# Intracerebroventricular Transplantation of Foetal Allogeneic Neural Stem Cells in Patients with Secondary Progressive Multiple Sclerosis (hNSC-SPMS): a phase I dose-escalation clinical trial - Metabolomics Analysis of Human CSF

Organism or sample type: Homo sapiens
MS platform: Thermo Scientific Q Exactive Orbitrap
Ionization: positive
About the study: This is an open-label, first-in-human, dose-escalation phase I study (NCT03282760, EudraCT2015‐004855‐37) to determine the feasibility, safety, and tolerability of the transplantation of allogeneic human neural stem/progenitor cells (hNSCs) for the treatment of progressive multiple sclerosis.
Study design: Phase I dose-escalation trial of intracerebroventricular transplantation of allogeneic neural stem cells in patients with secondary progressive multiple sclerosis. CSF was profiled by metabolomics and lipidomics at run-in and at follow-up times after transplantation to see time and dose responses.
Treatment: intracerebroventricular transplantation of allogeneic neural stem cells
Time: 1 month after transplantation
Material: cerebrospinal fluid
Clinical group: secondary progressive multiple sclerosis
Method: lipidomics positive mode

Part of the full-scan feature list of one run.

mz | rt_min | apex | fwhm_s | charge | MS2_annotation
501.0861 | 1.92 | 3.0e6 | 10 | 1 |
229.0013 | 1.92 | 2.6e6 | 12 | - |
251.1491 | 1.92 | 2.6e6 | 9 | 1 |
211.0815 | 1.92 | 2.5e6 | 9 | 1 |
151.0240 | 1.92 | 2.3e6 | 6 | 1 |
207.0315 | 1.92 | 2.3e6 | 12 | 1 |
250.0380 | 1.92 | 2.0e6 | 11 | - |
477.1460 | 1.92 | 2.0e6 | 5 | 1 |
283.0303 | 1.92 | 1.9e6 | 7 | - |
467.1240 | 1.92 | 1.8e6 | 9 | 1 |
237.0791 | 1.92 | 1.7e6 | 10 | - |
521.1833 | 1.92 | 1.7e6 | 7 | 1 |
226.0420 | 1.92 | 1.6e6 | 12 | 1 |
449.1135 | 1.92 | 1.5e6 | 6 | 1 |
169.0346 | 1.92 | 1.5e6 | 9 | - |
508.1891 | 1.92 | 1.3e6 | 9 | 1 |
252.0172 | 1.92 | 1.2e6 | 7 | - |
264.0900 | 1.92 | 1.1e6 | 15 | - |
287.0795 | 1.92 | 1.1e6 | 13 | - |
323.0767 | 1.92 | 1.1e6 | 7 | - |
210.1017 | 1.92 | 1.1e6 | 9 | 1 |
192.0505 | 1.92 | 9.7e5 | 7 | - |
324.0740 | 1.92 | 9.3e5 | 6 | 1 |
338.1087 | 1.92 | 8.3e5 | 11 | 1 |
462.1464 | 1.92 | 8.2e5 | 9 | - |
269.0689 | 1.92 | 7.6e5 | 12 | - |
302.0576 | 1.92 | 7.4e5 | 6 | - |
193.0710 | 1.92 | 7.3e5 | 7 | - |
228.0211 | 1.92 | 6.9e5 | 10 | 1 |
357.1398 | 1.92 | 6.5e5 | 9 | 1 |
267.0896 | 1.92 | 6.5e5 | 13 | - |
150.0443 | 1.92 | 6.3e5 | 6 | - |
168.0548 | 1.92 | 6.1e5 | 9 | - |
289.0587 | 1.92 | 5.8e5 | 13 | - |
359.1194 | 1.92 | 5.4e5 | 13 | 1 |
285.0094 | 1.92 | 5.1e5 | 13 | - |
285.1174 | 1.92 | 4.9e5 | 15 | - |
192.0912 | 1.92 | 4.8e5 | 6 | - |
271.0482 | 1.92 | 4.8e5 | 12 | - |
210.9908 | 1.92 | 4.3e5 | 7 | - |
179.8766 | 1.92 | 4.2e5 | 9 | - |
174.0401 | 1.92 | 4.2e5 | 7 | - |
230.0006 | 1.92 | 3.7e5 | 9 | - |
284.0473 | 1.92 | 3.7e5 | 11 | - |
250.0555 | 1.92 | 3.6e5 | 11 | - |
267.0344 | 1.92 | 3.5e5 | 10 | - |
284.0291 | 1.92 | 3.3e5 | 9 | - |
499.1280 | 1.92 | 3.1e5 | 5 | - |
171.0138 | 1.92 | 3.0e5 | 9 | - |
230.9805 | 1.92 | 3.0e5 | 11 | - |
208.0313 | 1.92 | 2.7e5 | 12 | - |
540.1236 | 1.94 | 5.0e5 | 9 | 1 |
429.0884 | 1.96 | 1.1e7 | 9 | 1 |
704.1891 | 1.96 | 3.2e5 | 5 | - |
480.1568 | 1.98 | 3.0e7 | 7 | 1 |
505.1771 | 1.98 | 5.7e6 | 5 | 1 |
415.0364 | 1.98 | 3.7e6 | 5 | 1 |
507.0949 | 1.98 | 1.2e6 | 5 | 1 |
359.0283 | 1.98 | 1.1e6 | 7 | 1 |
447.0996 | 1.98 | 9.6e5 | 4 | 1 |
431.0679 | 1.98 | 8.8e5 | 11 | 1 |
341.0170 | 1.98 | 7.7e5 | 10 | 1 |
523.1856 | 1.98 | 7.2e5 | 7 | 1 |
545.1206 | 1.98 | 7.2e5 | 6 | - |
484.1513 | 1.98 | 6.7e5 | 7 | - |
489.1455 | 1.98 | 6.0e5 | 10 | 1 |
391.0905 | 1.98 | 4.3e5 | 5 | - |
487.1668 | 1.98 | 4.2e5 | 4 | 1 |
546.1215 | 1.98 | 4.1e5 | 5 | - |
326.9648 | 1.98 | 3.7e5 | 6 | - |
433.1377 | 1.98 | 3.7e5 | 6 | 1 |
547.1177 | 1.98 | 3.1e5 | 7 | 1 |
475.0939 | 1.98 | 2.7e5 | 7 | 1 |
486.1467 | 2.00 | 2.9e5 | 7 | - |
449.0791 | 2.00 | 2.8e5 | 11 | 1 |
403.1270 | 2.02 | 1.0e6 | 7 | 1 |
690.1405 | 2.02 | 8.9e5 | 6 | 1 |
425.1093 | 2.02 | 3.5e5 | 7 | - |
628.1941 | 2.04 | 1.2e8 | 6 | 1 |
669.2205 | 2.04 | 1.2e7 | 6 | 1 |
633.1493 | 2.04 | 6.0e6 | 5 | 1 |
611.1678 | 2.04 | 5.4e6 | 5 | 1 |
593.1572 | 2.04 | 4.1e6 | 9 | 1 |
241.0740 | 2.04 | 2.9e6 | 7 | - |
649.1233 | 2.04 | 1.8e6 | 5 | 1 |
656.2255 | 2.04 | 8.2e5 | 5 | 1 |
577.1260 | 2.04 | 4.7e5 | 5 | 1 |
242.0728 | 2.04 | 3.9e5 | 20 | - |
642.2091 | 2.04 | 3.3e5 | 5 | 1 |
243.0710 | 2.04 | 3.1e5 | 6 | - |
558.1357 | 2.09 | 9.8e5 | 6 | - |
568.1911 | 2.15 | 1.1e7 | 6 | 1 |
637.3044 | 2.15 | 1.9e6 | 5 | 1 |
654.3310 | 2.15 | 1.9e6 | 5 | 1 |
149.0232 | 2.15 | 9.4e5 | 15 | - |
614.1431 | 2.15 | 7.0e5 | 9 | 1 |
609.2174 | 2.15 | 5.7e5 | 4 | - |
695.3573 | 2.15 | 5.4e5 | 5 | 1 |
551.1657 | 2.15 | 3.1e5 | 4 | - |
573.1466 | 2.15 | 3.0e5 | 5 | - |
724.4085 | 2.15 | 2.7e5 | 5 | - |
519.1386 | 2.17 | 1.9e7 | 7 | 1 |
559.1311 | 2.17 | 1.1e7 | 10 | 1 |
595.2019 | 2.17 | 8.8e6 | 10 | 1 |
315.0927 | 2.17 | 4.5e6 | 7 | 1 |
415.1270 | 2.17 | 4.3e6 | 15 | 1 |
503.1072 | 2.17 | 2.6e6 | 7 | 1 |
575.1048 | 2.17 | 2.6e6 | 10 | 1 |
582.2067 | 2.17 | 1.3e6 | 12 | 1 |
147.0657 | 2.17 | 7.4e5 | 7 | - |
536.1656 | 2.17 | 3.3e5 | 7 | - |
554.1756 | 2.19 | 1.4e8 | 7 | 1 |
537.1492 | 2.19 | 3.3e7 | 7 | 1 |
374.0976 | 2.19 | 9.7e6 | 7 | - |
375.0935 | 2.19 | 2.6e6 | 7 | 1 |
631.1736 | 2.19 | 2.1e6 | 5 | - |
632.1706 | 2.19 | 1.7e6 | 5 | 1 |
579.1030 | 2.19 | 4.4e5 | 6 | 1 |
341.0532 | 2.19 | 4.1e5 | 7 | 1 |
370.9019 | 2.19 | 3.2e5 | 10 | 1 |
475.0026 | 2.19 | 2.9e5 | 7 | 1 |
371.3153 | 2.19 | 2.7e5 | 9 | - |
523.0972 | 2.21 | 1.2e6 | 12 | 1 |
595.1365 | 2.21 | 1.1e6 | 7 | 1 |
353.2662 | 2.21 | 9.0e5 | 7 | 1 |
618.1014 | 2.21 | 6.9e5 | 6 | 1 |
635.1273 | 2.21 | 6.8e5 | 5 | 1 |
313.2732 | 2.21 | 4.4e5 | 11 | 1 |
583.1538 | 2.21 | 3.7e5 | 7 | 1 |
702.2128 | 2.23 | 2.1e7 | 5 | 1 |
743.2392 | 2.25 | 4.1e6 | 5 | 1 |
707.1679 | 2.25 | 8.9e5 | 5 | 1 |
667.1759 | 2.25 | 5.0e5 | 5 | - |
505.0863 | 2.27 | 3.6e5 | 18 | 1 |
446.1203 | 2.29 | 1.1e7 | 10 | - |
447.1167 | 2.29 | 6.5e6 | 11 | - |
494.1725 | 2.29 | 5.9e6 | 6 | 1 |
477.1461 | 2.29 | 2.8e6 | 6 | 1 |
237.0790 | 2.29 | 2.0e6 | 5 | - |
338.3415 | 2.29 | 1.7e6 | 9 | 1 |
540.1238 | 2.29 | 7.1e5 | 9 | 1 |
499.1280 | 2.29 | 6.5e5 | 5 | 1 |
373.0806 | 2.29 | 3.9e5 | 9 | - |
489.1461 | 2.33 | 6.6e5 | 9 | 1 |
463.1303 | 2.35 | 3.3e7 | 7 | 1 |
480.1569 | 2.35 | 2.5e7 | 7 | 1 |
505.1772 | 2.35 | 7.4e6 | 7 | 1 |
429.0885 | 2.35 | 7.4e6 | 10 | 1 |
485.1122 | 2.35 | 5.3e6 | 6 | 1 |
415.0363 | 2.35 | 3.5e6 | 7 | 1 |
642.2095 | 2.35 | 1.7e6 | 6 | 1 |
690.1397 | 2.35 | 1.3e6 | 12 | 1 |
359.0283 | 2.35 | 1.1e6 | 7 | 1 |
523.1880 | 2.35 | 9.9e5 | 7 | 1 |
507.0947 | 2.35 | 9.4e5 | 6 | 1 |
501.0861 | 2.35 | 9.1e5 | 6 | 1 |
547.2242 | 2.35 | 8.7e5 | 6 | 1 |
447.0995 | 2.35 | 7.0e5 | 9 | 1 |
467.1243 | 2.35 | 6.7e5 | 7 | 1 |
341.0169 | 2.35 | 6.3e5 | 9 | 1 |
545.1204 | 2.35 | 5.7e5 | 7 | 1 |
433.1377 | 2.35 | 5.2e5 | 7 | 1 |
484.1512 | 2.35 | 5.0e5 | 7 | - |
487.1667 | 2.35 | 4.9e5 | 6 | 1 |
486.1458 | 2.35 | 4.8e5 | 7 | 1 |
475.0943 | 2.35 | 4.2e5 | 7 | 1 |
391.0906 | 2.35 | 4.0e5 | 7 | 1 |
326.9644 | 2.35 | 2.9e5 | 7 | - |
628.1943 | 2.39 | 1.1e8 | 7 | 1 |
669.2206 | 2.39 | 1.1e7 | 9 | 1 |
633.1495 | 2.39 | 5.3e6 | 7 | 1 |
611.1679 | 2.39 | 5.1e6 | 7 | 1 |
593.1574 | 2.39 | 4.0e6 | 6 | 1 |
776.2315 | 2.39 | 1.7e6 | 9 | 1 |
649.1234 | 2.39 | 1.6e6 | 7 | 1 |
656.2257 | 2.39 | 6.7e5 | 7 | 1 |
577.1258 | 2.39 | 5.6e5 | 6 | 1 |
817.2575 | 2.39 | 5.4e5 | 5 | - |
818.2578 | 2.39 | 4.7e5 | 5 | 1 |
242.0728 | 2.39 | 3.2e5 | 7 | - |
284.2946 | 2.44 | 6.5e5 | 11 | 1 |
568.1916 | 2.50 | 1.3e7 | 6 | 1 |
519.1390 | 2.50 | 4.8e6 | 6 | 1 |
609.2182 | 2.50 | 1.4e6 | 5 | 1 |
614.1430 | 2.50 | 9.8e5 | 8 | 1 |
573.1470 | 2.50 | 4.8e5 | 6 | 1 |
551.1653 | 2.50 | 2.9e5 | 6 | 1 |
503.1076 | 2.52 | 6.7e5 | 8 | 1 |
391.2840 | 2.54 | 5.8e6 | 10 | 1 |
630.1737 | 2.54 | 4.8e6 | 5 | 1 |
413.2661 | 2.54 | 1.7e6 | 12 | 1 |
149.0233 | 2.54 | 1.5e6 | 10 | 1 |
595.1365 | 2.54 | 1.2e6 | 8 | 1 |
279.1590 | 2.54 | 1.0e6 | 9 | 1 |
635.1288 | 2.54 | 1.0e6 | 6 | 1 |
523.0975 | 2.54 | 1.0e6 | 6 | 1 |
209.0809 | 2.54 | 6.0e5 | 10 | 1 |
191.0703 | 2.54 | 5.9e5 | 10 | 1 | C11H11O3+
449.3373 | 2.54 | 4.8e5 | 13 | 1 |
167.0339 | 2.54 | 4.3e5 | 10 | 1 |
